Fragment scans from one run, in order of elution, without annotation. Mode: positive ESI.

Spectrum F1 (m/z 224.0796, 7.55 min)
{"mz": [136.0760, 154.0865, 165.0551, 178.0726, 180.1019, 182.0816, 206.1177, 224.0781],
 "intensity": [27, 14, 8, 100, 5, 7, 8, 30]}

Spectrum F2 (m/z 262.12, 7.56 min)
{"mz": [91.0548, 130.0653, 175.0868, 203.0818, 245.0923],
 "intensity": [7, 9, 29, 77, 100]}

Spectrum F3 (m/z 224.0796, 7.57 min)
{"mz": [136.0760, 150.0915, 154.0865, 162.0917, 165.0549, 178.0726, 180.1021, 182.0817, 206.1180, 224.0781],
 "intensity": [36, 6, 17, 5, 9, 100, 10, 8, 9, 34]}

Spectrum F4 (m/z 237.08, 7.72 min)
{"mz": [70.0298, 129.1025, 153.0547, 171.0654, 195.0655],
 "intensity": [5, 8, 20, 100, 34]}

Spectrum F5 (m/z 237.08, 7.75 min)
{"mz": [70.0297, 129.1026, 153.0547, 171.0653, 195.0654],
 "intensity": [6, 8, 19, 100, 32]}

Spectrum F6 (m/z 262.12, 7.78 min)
{"mz": [91.0550, 130.0654, 157.0764, 175.0869, 203.0818, 245.0924],
 "intensity": [9, 10, 5, 27, 83, 100]}

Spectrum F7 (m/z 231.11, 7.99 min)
{"mz": [74.0246, 130.0655, 144.0811, 146.0603, 154.0653, 158.0967, 168.0811, 188.0709, 214.0865, 231.1131],
 "intensity": [5, 14, 6, 6, 5, 100, 14, 32, 35, 13]}

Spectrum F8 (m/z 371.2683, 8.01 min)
{"mz": [70.0662, 84.0817, 91.0582, 96.0816, 113.1079, 141.1024, 167.1544, 181.1337, 195.1495, 212.1760, 223.1443, 240.1712, 354.2389, 371.2657],
 "intensity": [8, 14, 10, 43, 51, 100, 9, 22, 87, 29, 27, 12, 61, 28]}

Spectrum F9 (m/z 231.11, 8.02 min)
{"mz": [74.0247, 130.0655, 144.0811, 146.0603, 154.0653, 158.0967, 168.0811, 188.0708, 214.0865, 231.1131],
 "intensity": [5, 14, 5, 6, 5, 100, 14, 33, 35, 14]}

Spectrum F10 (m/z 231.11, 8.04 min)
{"mz": [74.0246, 130.0655, 144.0810, 146.0602, 154.0654, 158.0967, 168.0810, 188.0708, 214.0864, 231.1130],
 "intensity": [5, 14, 6, 6, 6, 100, 15, 33, 36, 14]}

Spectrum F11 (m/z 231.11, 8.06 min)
{"mz": [74.0247, 130.0655, 144.0810, 146.0602, 154.0653, 158.0967, 168.0811, 188.0709, 214.0865, 231.1131],
 "intensity": [5, 14, 6, 7, 5, 100, 14, 34, 36, 14]}

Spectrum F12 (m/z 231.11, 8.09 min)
{"mz": [74.0246, 130.0655, 144.0811, 146.0603, 154.0653, 158.0967, 168.0810, 188.0709, 214.0865, 231.1131],
 "intensity": [5, 14, 5, 6, 5, 100, 15, 33, 35, 14]}

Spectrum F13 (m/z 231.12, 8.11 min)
{"mz": [74.0246, 130.0655, 144.0810, 146.0603, 154.0654, 158.0967, 168.0810, 188.0709, 214.0865],
 "intensity": [4, 14, 5, 6, 5, 100, 15, 32, 35]}

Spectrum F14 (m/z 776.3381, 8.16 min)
{"mz": [128.0711, 138.0552, 168.0656, 186.0766, 191.1025, 248.1250, 257.1143, 301.1396, 319.1617, 320.1461, 377.1676, 430.1940, 448.2045, 591.2610],
 "intensity": [55, 36, 31, 26, 55, 29, 11, 41, 100, 13, 13, 42, 43, 14]}

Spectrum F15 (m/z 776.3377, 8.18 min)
{"mz": [128.0710, 138.0552, 168.0664, 186.0769, 191.1027, 248.1241, 257.1140, 301.1386, 319.1613, 320.1458, 377.1666, 430.1946, 448.2045, 591.2625],
 "intensity": [65, 42, 19, 23, 47, 42, 16, 52, 100, 21, 16, 37, 44, 22]}

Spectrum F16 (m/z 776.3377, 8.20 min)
{"mz": [128.0710, 138.0553, 168.0657, 186.0761, 191.1032, 248.1250, 301.1396, 319.1615, 320.1459, 377.1671, 385.1718, 430.1927, 448.2056, 463.2047],
 "intensity": [74, 44, 23, 28, 54, 42, 48, 100, 22, 19, 23, 38, 56, 18]}

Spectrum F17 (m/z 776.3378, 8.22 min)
{"mz": [128.0709, 138.0552, 168.0656, 173.0920, 186.0765, 191.1032, 248.1243, 301.1390, 319.1615, 377.1669, 385.1724, 430.1936, 448.2056, 591.2628],
 "intensity": [60, 42, 24, 20, 29, 54, 36, 48, 100, 22, 23, 44, 58, 24]}

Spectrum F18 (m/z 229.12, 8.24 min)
{"mz": [85.0405, 86.0973, 113.0352, 113.1079, 116.0711, 141.1024, 169.0974, 201.1237, 211.1079],
 "intensity": [6, 9, 6, 6, 6, 86, 17, 4, 100]}

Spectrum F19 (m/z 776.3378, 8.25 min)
{"mz": [128.0710, 138.0553, 144.0659, 168.0662, 186.0768, 191.1030, 248.1228, 301.1394, 319.1615, 320.1457, 377.1669, 430.1963, 448.2039, 591.2590],
 "intensity": [72, 37, 21, 27, 20, 51, 42, 55, 100, 23, 23, 45, 53, 27]}

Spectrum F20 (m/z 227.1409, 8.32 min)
{"mz": [86.0609, 86.0973, 114.0555, 114.0918, 154.1229, 181.1337, 209.1285, 227.1392],
 "intensity": [9, 100, 15, 12, 4, 11, 8, 93]}

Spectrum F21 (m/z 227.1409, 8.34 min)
{"mz": [86.0609, 86.0973, 114.0555, 114.0919, 154.1228, 181.1337, 209.1284, 227.1392],
 "intensity": [10, 100, 15, 12, 4, 11, 6, 95]}

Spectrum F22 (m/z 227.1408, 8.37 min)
{"mz": [86.0609, 86.0973, 114.0555, 114.0919, 181.1338, 209.1285, 227.1392],
 "intensity": [10, 100, 17, 11, 11, 6, 96]}

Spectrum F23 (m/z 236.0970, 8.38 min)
{"mz": [55.0553, 84.0453, 88.0402, 105.0011, 115.0759, 121.0651, 122.0275, 130.0502, 131.0528, 159.0478, 164.0373, 177.0582, 194.0846, 218.1537],
 "intensity": [18, 15, 21, 27, 20, 9, 20, 82, 100, 6, 6, 73, 16, 8]}

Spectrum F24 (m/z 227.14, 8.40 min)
{"mz": [86.0609, 86.0973, 114.0555, 114.0918, 154.1227, 181.1335, 209.1287, 227.1392],
 "intensity": [9, 100, 15, 12, 5, 12, 6, 96]}

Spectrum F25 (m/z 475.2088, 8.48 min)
{"mz": [70.0662, 84.0816, 102.0561, 116.0713, 126.0553, 129.0665, 129.1024, 138.0552, 144.0658, 168.0658, 186.0766, 258.0988, 301.1399, 329.1339],
 "intensity": [8, 6, 30, 18, 10, 18, 7, 100, 50, 48, 48, 6, 92, 32]}

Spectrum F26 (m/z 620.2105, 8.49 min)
{"mz": [176.0570, 194.0676, 320.0985],
 "intensity": [100, 40, 13]}

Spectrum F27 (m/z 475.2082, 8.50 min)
{"mz": [70.0663, 84.0453, 86.0974, 102.0557, 116.0717, 126.0557, 129.0669, 129.1031, 138.0553, 144.0658, 168.0658, 186.0764, 301.1399, 329.1340],
 "intensity": [6, 5, 6, 32, 16, 18, 17, 5, 94, 37, 45, 37, 100, 32]}

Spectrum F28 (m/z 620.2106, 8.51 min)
{"mz": [176.0570, 194.0676, 266.0883, 320.0991, 338.1099],
 "intensity": [100, 42, 4, 12, 4]}

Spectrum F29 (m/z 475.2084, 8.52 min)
{"mz": [72.0819, 98.0611, 102.0558, 116.0712, 126.0555, 129.0665, 138.0553, 144.0659, 147.0766, 168.0656, 186.0764, 258.0970, 301.1398, 329.1351],
 "intensity": [4, 4, 34, 16, 7, 12, 100, 42, 5, 53, 41, 5, 90, 31]}

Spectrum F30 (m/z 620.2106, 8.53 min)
{"mz": [176.0569, 194.0675, 320.0990, 338.1100],
 "intensity": [100, 39, 12, 4]}

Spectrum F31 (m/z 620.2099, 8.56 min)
{"mz": [176.0569, 194.0675, 266.0886, 320.0990, 338.1094],
 "intensity": [100, 40, 4, 13, 5]}

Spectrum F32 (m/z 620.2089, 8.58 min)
{"mz": [176.0569, 194.0675, 320.0991, 338.1098],
 "intensity": [100, 38, 13, 5]}

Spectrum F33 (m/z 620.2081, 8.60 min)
{"mz": [176.0569, 194.0676, 266.0886, 320.0992, 338.1094],
 "intensity": [100, 39, 4, 12, 4]}

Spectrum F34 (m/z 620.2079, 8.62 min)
{"mz": [176.0569, 194.0676, 320.0990, 338.1098],
 "intensity": [100, 38, 14, 4]}

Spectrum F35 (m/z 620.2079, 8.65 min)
{"mz": [176.0569, 194.0676, 266.0889, 320.0988, 338.1095],
 "intensity": [100, 38, 4, 13, 5]}

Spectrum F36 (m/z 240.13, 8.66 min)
{"mz": [113.1081, 141.1025, 148.0761, 162.0915, 164.0714, 166.0866, 178.0867, 204.1022, 222.1128],
 "intensity": [5, 21, 5, 5, 7, 17, 11, 45, 100]}

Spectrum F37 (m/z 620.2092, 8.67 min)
{"mz": [176.0569, 194.0676, 320.0993, 338.1107],
 "intensity": [100, 40, 12, 5]}

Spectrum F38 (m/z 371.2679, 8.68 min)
{"mz": [70.0660, 84.0816, 91.0582, 96.0815, 113.1079, 141.1025, 181.1338, 195.1495, 212.1759, 223.1445, 240.1704, 285.0106, 354.2390, 371.2653],
 "intensity": [13, 20, 38, 52, 56, 96, 19, 100, 28, 27, 16, 22, 68, 35]}

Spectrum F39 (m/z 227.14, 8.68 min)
{"mz": [86.0971, 105.0703, 137.1077, 149.1076, 161.1074, 163.1230, 165.1025, 179.1178, 191.1182, 209.1287, 227.1391],
 "intensity": [5, 3, 11, 31, 4, 9, 3, 3, 53, 56, 100]}

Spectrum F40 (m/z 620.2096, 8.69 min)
{"mz": [176.0569, 194.0675, 320.0987],
 "intensity": [100, 39, 12]}

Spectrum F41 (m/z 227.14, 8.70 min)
{"mz": [86.0971, 113.9642, 137.1075, 149.1076, 161.1079, 163.1232, 165.1026, 173.1069, 191.1181, 209.1287, 227.1392],
 "intensity": [4, 2, 12, 30, 4, 8, 3, 3, 51, 56, 100]}

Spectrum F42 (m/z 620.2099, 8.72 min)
{"mz": [138.0549, 176.0570, 194.0675, 320.0999, 338.1084],
 "intensity": [6, 100, 34, 12, 4]}

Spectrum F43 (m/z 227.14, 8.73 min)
{"mz": [86.0972, 131.9741, 137.1078, 149.1077, 161.1077, 163.1233, 173.1070, 191.1182, 209.1288, 227.1392],
 "intensity": [6, 3, 14, 31, 4, 9, 3, 46, 54, 100]}

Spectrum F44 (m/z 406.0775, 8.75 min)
{"mz": [70.0661, 116.0171, 140.0168, 162.0222, 168.0118, 215.0491, 243.0439, 245.0594, 303.0467],
 "intensity": [9, 4, 70, 100, 9, 9, 18, 4, 12]}

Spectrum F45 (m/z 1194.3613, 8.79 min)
{"mz": [128.0714, 173.0923, 239.1031, 284.1246, 302.1357, 333.1770, 373.1726, 445.1932, 462.2211, 498.2188, 516.2308, 701.3004, 727.5905, 1076.7909],
 "intensity": [20, 100, 28, 9, 83, 21, 30, 31, 11, 13, 42, 9, 10, 9]}

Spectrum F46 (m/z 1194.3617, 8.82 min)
{"mz": [128.0714, 173.0923, 239.1028, 284.1244, 301.1416, 302.1352, 328.1502, 329.1331, 333.1785, 373.1716, 445.1951, 498.2210, 516.2308, 914.4220],
 "intensity": [12, 100, 22, 8, 7, 78, 10, 9, 22, 23, 24, 8, 67, 8]}

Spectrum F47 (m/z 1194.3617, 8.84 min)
{"mz": [128.0710, 173.0923, 239.1030, 284.1244, 301.1374, 302.1347, 333.1786, 373.1725, 396.1506, 445.1914, 462.2163, 516.2323, 605.2787, 701.2969],
 "intensity": [10, 100, 22, 11, 9, 80, 30, 25, 7, 29, 19, 61, 13, 12]}

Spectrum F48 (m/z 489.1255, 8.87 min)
{"mz": [254.0693, 308.0802, 340.0520, 342.0676, 366.0701, 425.1063, 429.0999],
 "intensity": [6, 100, 14, 24, 6, 5, 6]}

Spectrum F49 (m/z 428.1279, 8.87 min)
{"mz": [56.0508, 97.0292, 98.0608, 126.0922, 134.0273, 144.0658, 160.0436, 186.0595],
 "intensity": [6, 38, 13, 8, 13, 100, 8, 6]}

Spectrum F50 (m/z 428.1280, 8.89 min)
{"mz": [56.0506, 97.0291, 98.0608, 118.0328, 134.0276, 137.0462, 144.0658, 160.0437, 169.0324, 176.0378, 186.0580, 232.0643],
 "intensity": [5, 38, 16, 7, 15, 6, 100, 4, 5, 5, 8, 6]}

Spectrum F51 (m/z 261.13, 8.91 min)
{"mz": [70.0661, 98.0609, 107.0497, 136.0760, 147.0443, 154.0740, 155.0817, 188.1071, 233.1287],
 "intensity": [100, 5, 33, 82, 8, 6, 26, 4, 22]}

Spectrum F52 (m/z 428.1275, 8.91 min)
{"mz": [56.0507, 97.0292, 98.0607, 118.0324, 134.0273, 137.0460, 144.0658, 160.0429, 169.0321, 176.0379, 186.0585, 232.0634],
 "intensity": [7, 38, 18, 7, 14, 5, 100, 6, 4, 6, 8, 5]}

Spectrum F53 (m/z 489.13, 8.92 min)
{"mz": [84.0818, 130.0512, 236.0589, 254.0710, 308.0800, 340.0535, 342.0680, 383.0958, 425.1045, 429.1001],
 "intensity": [5, 5, 4, 17, 100, 9, 22, 5, 5, 9]}

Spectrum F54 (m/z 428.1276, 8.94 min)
{"mz": [56.0506, 97.0292, 98.0608, 118.0328, 134.0273, 137.0460, 144.0658, 160.0429, 169.0321, 176.0378, 186.0584, 232.0636],
 "intensity": [6, 35, 16, 6, 14, 5, 100, 6, 5, 4, 8, 5]}

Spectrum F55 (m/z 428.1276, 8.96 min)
{"mz": [56.0506, 97.0292, 98.0607, 118.0326, 134.0275, 137.0461, 144.0658, 160.0427, 169.0322, 176.0376, 186.0586, 232.0637],
 "intensity": [7, 37, 18, 7, 14, 6, 100, 6, 5, 5, 8, 5]}

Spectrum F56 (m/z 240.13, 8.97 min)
{"mz": [148.0756, 164.0707, 166.0866, 178.0865, 204.1023, 222.1127],
 "intensity": [5, 10, 20, 10, 51, 100]}

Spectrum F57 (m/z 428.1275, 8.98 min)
{"mz": [56.0507, 97.0292, 98.0608, 118.0326, 134.0273, 137.0460, 144.0658, 160.0428, 169.0323, 176.0376, 186.0589, 232.0639],
 "intensity": [5, 37, 17, 7, 14, 5, 100, 5, 4, 6, 8, 5]}

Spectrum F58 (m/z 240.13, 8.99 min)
{"mz": [148.0758, 162.0917, 164.0708, 166.0867, 178.0861, 204.1022, 222.1128],
 "intensity": [5, 6, 5, 19, 12, 47, 100]}

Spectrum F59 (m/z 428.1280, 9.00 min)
{"mz": [56.0506, 84.0816, 97.0291, 98.0607, 118.0328, 134.0274, 144.0657, 160.0431, 176.0385, 186.0590],
 "intensity": [5, 5, 33, 17, 6, 14, 100, 5, 4, 7]}

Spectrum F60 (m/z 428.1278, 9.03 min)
{"mz": [56.0507, 70.0661, 84.0818, 97.0293, 98.0608, 134.0270, 144.0659, 232.0626, 296.1011],
 "intensity": [5, 5, 5, 38, 17, 6, 100, 5, 5]}

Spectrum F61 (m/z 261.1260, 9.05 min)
{"mz": [70.0661, 74.0609, 86.0972, 102.0555, 107.0497, 114.0919, 120.0660, 136.0760, 147.0442, 154.0739, 155.0816, 197.1287, 233.1286, 261.1238],
 "intensity": [84, 7, 4, 4, 27, 5, 15, 71, 6, 6, 22, 53, 18, 100]}

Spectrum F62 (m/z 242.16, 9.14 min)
{"mz": [70.0661, 71.0694, 154.0863, 206.1180, 224.1282, 242.1584],
 "intensity": [100, 46, 5, 7, 6, 25]}

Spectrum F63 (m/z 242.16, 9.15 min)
{"mz": [70.0661, 71.0694, 154.0865, 206.1180, 224.1284, 242.1583],
 "intensity": [100, 48, 4, 8, 4, 28]}

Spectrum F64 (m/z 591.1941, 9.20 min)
{"mz": [84.0454, 96.0452, 126.0554, 162.0761, 163.0247, 208.0466, 222.0616, 250.0569, 273.1084],
 "intensity": [7, 41, 100, 21, 17, 8, 17, 8, 8]}

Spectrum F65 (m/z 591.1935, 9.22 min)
{"mz": [84.0452, 96.0451, 126.0554, 144.0660, 162.0763, 163.0249, 208.0465, 222.0621, 250.0572, 273.1077, 305.0799],
 "intensity": [10, 39, 100, 7, 21, 18, 6, 16, 6, 7, 4]}

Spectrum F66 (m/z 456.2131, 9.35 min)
{"mz": [70.0661, 127.0872, 155.0825, 185.0930, 197.0924, 203.1029, 236.1043, 242.1137, 254.1131],
 "intensity": [100, 10, 14, 11, 41, 98, 4, 5, 9]}

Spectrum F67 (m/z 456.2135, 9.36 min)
{"mz": [70.0661, 127.0873, 155.0814, 157.0973, 185.0922, 197.0922, 203.1028, 236.1031, 242.1140, 254.1140, 260.1240],
 "intensity": [100, 10, 13, 6, 11, 45, 95, 7, 7, 9, 6]}

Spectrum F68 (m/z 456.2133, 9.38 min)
{"mz": [70.0661, 127.0868, 155.0818, 157.0975, 185.0922, 197.0922, 203.1028, 224.1028, 236.1030, 242.1141, 254.1131, 260.1235, 438.1984],
 "intensity": [100, 11, 14, 5, 10, 42, 99, 5, 8, 9, 8, 9, 6]}

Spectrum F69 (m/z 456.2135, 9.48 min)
{"mz": [70.0661, 127.0870, 155.0820, 157.0975, 185.0922, 197.0924, 203.1030, 236.1034, 242.1141, 254.1136, 260.1248],
 "intensity": [100, 13, 13, 6, 7, 38, 99, 8, 7, 9, 8]}

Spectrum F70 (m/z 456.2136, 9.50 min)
{"mz": [70.0662, 127.0872, 155.0819, 197.0927, 203.1029, 254.1136, 260.1238, 339.1289],
 "intensity": [99, 4, 12, 46, 100, 9, 5, 5]}

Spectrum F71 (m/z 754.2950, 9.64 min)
{"mz": [68.0991, 84.0452, 123.0942, 126.0555, 135.9651, 138.0553, 144.0659, 158.8857, 168.0653, 186.0761, 276.1080, 319.2934, 743.9727],
 "intensity": [4, 7, 5, 60, 5, 100, 11, 5, 41, 61, 52, 5, 5]}

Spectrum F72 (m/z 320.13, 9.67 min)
{"mz": [70.0297, 70.0664, 130.0654, 132.0811, 143.0453, 146.0604, 158.0841, 159.0918, 187.0877, 188.0708, 205.0974, 218.0535, 256.1082, 274.1188],
 "intensity": [21, 5, 11, 11, 16, 7, 6, 25, 5, 100, 34, 7, 7, 28]}

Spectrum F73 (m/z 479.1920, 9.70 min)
{"mz": [126.0553, 138.0552, 144.0659, 168.0658, 186.0763, 204.0870],
 "intensity": [24, 100, 18, 47, 33, 34]}

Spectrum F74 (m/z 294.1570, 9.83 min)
{"mz": [70.0662, 83.0498, 84.0818, 86.0973, 99.0447, 117.0554, 130.0869, 132.1023, 162.0765, 194.1178, 212.1284, 230.1397, 248.1485, 276.1445],
 "intensity": [9, 16, 9, 100, 5, 10, 5, 34, 10, 5, 26, 9, 27, 11]}

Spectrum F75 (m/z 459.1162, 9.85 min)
{"mz": [88.0224, 130.0326, 134.0273, 136.0620, 176.0378, 278.0696],
 "intensity": [11, 8, 54, 100, 32, 9]}

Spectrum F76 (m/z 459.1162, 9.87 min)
{"mz": [88.0224, 130.0324, 134.0273, 136.0620, 158.0276, 176.0377, 248.0591, 278.0695],
 "intensity": [12, 7, 64, 100, 5, 29, 4, 9]}

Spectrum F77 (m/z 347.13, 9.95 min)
{"mz": [86.0973, 130.0655, 132.0814, 144.0808, 145.0762, 146.0604, 172.0758, 188.0708, 205.0972, 217.0977, 283.1077, 301.1194, 311.1016, 329.1135],
 "intensity": [4, 47, 11, 22, 51, 10, 24, 100, 16, 39, 5, 15, 26, 9]}

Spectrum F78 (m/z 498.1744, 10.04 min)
{"mz": [135.8594, 161.8271, 177.7931, 298.0908, 323.1217, 351.1168, 369.1269, 467.6822, 471.1025, 478.8193, 489.0066, 498.1693],
 "intensity": [2, 2, 2, 5, 17, 15, 51, 3, 3, 3, 3, 100]}

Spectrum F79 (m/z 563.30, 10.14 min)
{"mz": [84.0816, 126.0555, 138.0554, 139.8248, 168.0653, 186.0767, 204.0875, 234.0990, 239.1394, 382.8108],
 "intensity": [9, 35, 100, 8, 10, 10, 13, 11, 10, 8]}

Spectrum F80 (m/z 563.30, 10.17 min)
{"mz": [84.0453, 96.0452, 98.0603, 126.0554, 138.0552, 144.0659, 168.0658, 186.0766, 204.0875, 234.0979, 276.1090, 384.2097, 514.8404],
 "intensity": [6, 6, 7, 23, 100, 14, 19, 16, 21, 8, 8, 5, 5]}

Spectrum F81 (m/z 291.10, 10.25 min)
{"mz": [70.0662, 86.0973, 173.0840, 175.0865, 184.0760, 185.0715, 201.1026, 227.0817, 245.0926, 273.0869],
 "intensity": [4, 19, 11, 4, 100, 5, 12, 8, 12, 56]}

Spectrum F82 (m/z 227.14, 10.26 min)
{"mz": [137.1076, 149.1076, 161.1073, 163.1232, 165.1022, 179.1180, 191.1181, 209.1287, 227.1392],
 "intensity": [8, 19, 2, 9, 3, 3, 35, 30, 100]}

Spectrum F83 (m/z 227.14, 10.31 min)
{"mz": [137.1076, 149.1076, 161.1075, 163.1232, 165.1026, 179.1185, 191.1181, 209.1287, 227.1392],
 "intensity": [8, 21, 2, 8, 3, 2, 33, 28, 100]}

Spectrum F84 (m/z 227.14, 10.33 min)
{"mz": [61.0294, 137.1075, 149.1076, 161.1073, 163.1232, 165.1028, 179.1181, 191.1181, 209.1287, 227.1392],
 "intensity": [1, 7, 19, 2, 8, 3, 2, 32, 26, 100]}

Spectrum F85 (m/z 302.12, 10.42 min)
{"mz": [70.0663, 72.0820, 84.0819, 125.0719, 126.0920, 130.0655, 157.0612, 169.0619, 231.0777, 239.0816, 257.0930, 285.0871],
 "intensity": [5, 5, 6, 6, 10, 100, 9, 5, 10, 8, 4, 12]}

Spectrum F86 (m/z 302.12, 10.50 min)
{"mz": [84.0816, 125.0712, 126.0918, 130.0655, 143.1183, 157.0610, 160.0759, 169.0612, 211.0863, 231.0768, 239.0818, 256.2020, 257.0923, 285.0871],
 "intensity": [23, 8, 100, 41, 12, 15, 6, 11, 5, 13, 13, 27, 8, 19]}

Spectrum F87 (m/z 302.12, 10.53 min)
{"mz": [84.0816, 125.0713, 126.0917, 130.0654, 143.1181, 157.0611, 169.0611, 189.1234, 231.0767, 239.0816, 256.2020, 285.0868],
 "intensity": [23, 5, 100, 15, 11, 8, 5, 5, 7, 7, 29, 10]}

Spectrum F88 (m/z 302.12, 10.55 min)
{"mz": [84.0816, 126.0917, 130.0655, 143.1181, 256.2021, 285.0872],
 "intensity": [22, 100, 5, 11, 28, 5]}

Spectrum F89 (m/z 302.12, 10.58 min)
{"mz": [84.0816, 126.0917, 143.1182, 256.2021],
 "intensity": [23, 100, 10, 28]}

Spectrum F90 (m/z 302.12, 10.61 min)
{"mz": [84.0816, 126.0917, 143.1181, 256.2021],
 "intensity": [22, 100, 10, 27]}

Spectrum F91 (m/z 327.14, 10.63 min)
{"mz": [84.0819, 107.0497, 136.0759, 221.0923, 254.1181, 299.1389],
 "intensity": [5, 24, 100, 17, 7, 10]}

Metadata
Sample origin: Streptomyces coelicolor
MS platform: Diones UltiMate 3000
Preparation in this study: Crude extracts of Streptomyces coelicolor analysed by UPLC-MS/MS on a Dionex UltiMate 3000 system.
Study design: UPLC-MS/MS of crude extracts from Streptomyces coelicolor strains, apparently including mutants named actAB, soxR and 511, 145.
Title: Streptomyces data August 2019
Tags: Streptomyces
